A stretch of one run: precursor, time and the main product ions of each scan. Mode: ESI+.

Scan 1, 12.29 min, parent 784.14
m/z | 239.068 | 257.183 | 329.189 | 331.236 | 333.291 | 495.352 | 513.339 | 587.461 | 605.455 | 749.378 | 767.019
INTENSITY | 9 | 11 | 4 | 78 | 7 | 6 | 10 | 16 | 100 | 29 | 10

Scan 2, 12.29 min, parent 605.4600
m/z | 181.141 | 197.047 | 229.265 | 239.127 | 241.260 | 243.079 | 255.062 | 257.290 | 277.230 | 309.272 | 329.261 | 331.219 | 333.098 | 359.382 | 403.450 | 467.569 | 495.322 | 513.408 | 531.521 | 549.423 | 577.536 | 587.498
INTENSITY | 12 | 18 | 13 | 37 | 20 | 14 | 16 | 56 | 14 | 14 | 18 | 59 | 24 | 15 | 14 | 14 | 25 | 72 | 32 | 20 | 17 | 100

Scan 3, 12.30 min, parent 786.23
m/z | 239.102 | 241.195 | 257.201 | 329.191 | 331.157 | 332.177 | 333.258 | 335.289 | 497.364 | 515.379 | 587.499 | 588.604 | 589.492 | 605.383 | 606.402 | 607.491 | 749.572 | 750.456 | 751.439 | 767.281 | 768.192 | 769.229
INTENSITY | 9 | 9 | 9 | 5 | 53 | 21 | 64 | 7 | 5 | 9 | 5 | 6 | 12 | 32 | 50 | 100 | 11 | 18 | 16 | 6 | 8 | 7

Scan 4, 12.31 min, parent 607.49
m/z | 213.144 | 225.149 | 237.264 | 239.001 | 241.074 | 255.160 | 257.065 | 258.141 | 331.248 | 332.315 | 333.264 | 334.273 | 335.184 | 465.655 | 496.464 | 497.454 | 514.490 | 515.489 | 523.390 | 532.394 | 588.312 | 589.552
INTENSITY | 22 | 22 | 21 | 23 | 25 | 42 | 31 | 27 | 47 | 40 | 51 | 22 | 34 | 20 | 24 | 27 | 87 | 35 | 22 | 23 | 90 | 100

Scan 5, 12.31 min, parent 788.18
m/z | 241.229 | 257.138 | 259.214 | 331.152 | 332.168 | 333.225 | 334.240 | 335.325 | 498.557 | 515.432 | 516.399 | 589.428 | 590.457 | 606.807 | 607.441 | 608.422 | 751.389 | 752.412 | 768.213 | 769.093 | 770.330
INTENSITY | 8 | 8 | 5 | 23 | 8 | 85 | 33 | 13 | 4 | 7 | 9 | 10 | 14 | 5 | 89 | 100 | 21 | 21 | 5 | 13 | 8

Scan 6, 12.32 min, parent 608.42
m/z | 239.173 | 241.260 | 255.118 | 257.288 | 259.068 | 331.237 | 333.280 | 334.363 | 335.166 | 348.957 | 400.365 | 414.196 | 416.707 | 420.355 | 450.718 | 497.459 | 498.331 | 515.292 | 516.372 | 534.380 | 589.485 | 590.544
INTENSITY | 21 | 28 | 15 | 33 | 22 | 23 | 52 | 29 | 32 | 20 | 14 | 15 | 14 | 14 | 15 | 58 | 37 | 50 | 87 | 42 | 99 | 100

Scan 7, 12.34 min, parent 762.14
m/z | 305.144 | 306.134 | 307.303 | 308.171 | 309.202 | 331.200 | 333.236 | 334.226 | 335.232 | 489.432 | 563.342 | 564.398 | 565.408 | 580.679 | 581.404 | 582.395 | 583.395 | 725.301 | 726.362 | 742.621 | 743.370 | 744.368
INTENSITY | 41 | 17 | 36 | 10 | 13 | 9 | 57 | 17 | 22 | 21 | 17 | 12 | 11 | 12 | 100 | 65 | 40 | 24 | 13 | 17 | 13 | 9

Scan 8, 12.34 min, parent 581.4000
m/z | 208.982 | 213.085 | 231.251 | 238.988 | 241.166 | 305.235 | 307.296 | 321.335 | 323.321 | 325.154 | 331.281 | 332.367 | 333.349 | 335.114 | 471.276 | 472.401 | 489.469 | 490.422 | 498.133 | 507.296 | 563.467 | 564.582
INTENSITY | 11 | 11 | 19 | 16 | 22 | 15 | 15 | 13 | 11 | 14 | 14 | 16 | 12 | 15 | 19 | 12 | 70 | 29 | 11 | 22 | 100 | 42

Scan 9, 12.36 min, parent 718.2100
m/z | 285.202 | 286.306 | 309.195 | 310.181 | 311.345 | 467.384 | 519.634 | 520.484 | 537.357 | 538.306 | 641.520 | 657.265 | 664.270 | 682.466 | 685.146 | 698.525 | 699.547 | 700.266
INTENSITY | 100 | 52 | 29 | 35 | 13 | 9 | 11 | 38 | 35 | 81 | 5 | 13 | 5 | 15 | 6 | 15 | 33 | 11

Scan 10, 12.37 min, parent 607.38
m/z | 257.076 | 331.199 | 333.224 | 335.233 | 497.423 | 515.467 | 529.309 | 530.358 | 588.641 | 589.278 | 590.265
INTENSITY | 5 | 6 | 12 | 4 | 5 | 11 | 10 | 4 | 13 | 100 | 32

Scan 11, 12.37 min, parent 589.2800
m/z | 513.341 | 514.400 | 529.277 | 530.242 | 557.161 | 558.208
INTENSITY | 11 | 4 | 100 | 28 | 28 | 9

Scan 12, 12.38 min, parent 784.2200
m/z | 239.163 | 257.223 | 329.195 | 331.169 | 333.308 | 495.356 | 513.448 | 587.468 | 605.378 | 749.339 | 767.115
INTENSITY | 9 | 10 | 5 | 80 | 5 | 6 | 8 | 15 | 100 | 26 | 9

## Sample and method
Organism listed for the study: Uncultured marine microbial community
Mass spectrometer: LTQ
Method: positive ionization, LTQ
Extract: intact polar lipids
Material: marine particulate organic matter
Setting: water column depth 140 m
Title: Intact Polar Lipids from Marine Particulate Org Surface
